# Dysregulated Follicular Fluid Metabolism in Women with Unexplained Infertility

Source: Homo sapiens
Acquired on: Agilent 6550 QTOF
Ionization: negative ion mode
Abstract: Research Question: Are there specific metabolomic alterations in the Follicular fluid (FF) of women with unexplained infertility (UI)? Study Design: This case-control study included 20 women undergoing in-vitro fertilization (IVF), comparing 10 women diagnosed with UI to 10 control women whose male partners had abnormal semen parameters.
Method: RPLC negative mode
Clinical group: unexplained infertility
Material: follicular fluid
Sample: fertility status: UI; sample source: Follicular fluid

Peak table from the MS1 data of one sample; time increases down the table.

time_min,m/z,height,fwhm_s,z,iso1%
8.09,246.9927,2.2e3,213,-,-
8.09,618.1773,1.9e3,22,-,-
8.09,722.4157,1.9e3,20,-,-
8.09,166.9890,1.9e3,136,-,-
8.09,256.9800,1.9e3,145,-,-
8.15,537.0012,5.1e3,104,-,-
8.15,392.9858,4.1e3,124,-,-
8.15,836.4596,4.1e3,30,1,46
8.15,440.9866,4.0e3,60,-,-
8.15,386.9857,4.0e3,93,-,-
8.15,570.2528,3.7e3,24,-,-
8.15,410.9881,3.6e3,136,-,-
8.15,376.9865,3.1e3,166,-,-
8.15,300.9896,2.4e3,133,-,-
8.15,320.9867,2.3e3,33,-,-
8.15,332.9868,2.3e3,211,-,-
8.15,260.9897,1.8e3,60,-,-
8.15,194.9846,1.8e3,173,-,-
8.15,511.2680,1.8e3,48,-,-
8.15,222.9937,1.7e3,128,-,-
8.22,418.9883,5.5e3,100,-,-
8.22,582.2802,5.4e3,23,-,-
8.22,504.9972,4.9e3,114,-,-
8.22,398.9879,4.5e3,112,-,-
8.22,454.9945,4.4e3,159,-,-
8.22,514.9985,4.1e3,140,-,-
8.22,502.9919,4.1e3,67,-,-
8.22,448.9899,4.1e3,76,-,-
8.22,434.9904,3.9e3,192,-,-
8.22,372.9885,3.9e3,117,-,-
8.22,545.0012,3.9e3,40,-,-
8.22,508.9961,3.9e3,196,-,-
8.22,464.9939,3.8e3,124,-,-
8.22,404.9872,3.7e3,92,-,-
8.22,422.9922,3.5e3,195,-,-
8.22,420.9923,3.5e3,160,-,-
8.22,496.9993,3.4e3,157,-,-
8.22,518.9966,3.4e3,97,-,-
8.22,316.9777,3.4e3,44,-,-
8.22,102.9535,3.0e3,43,-,-
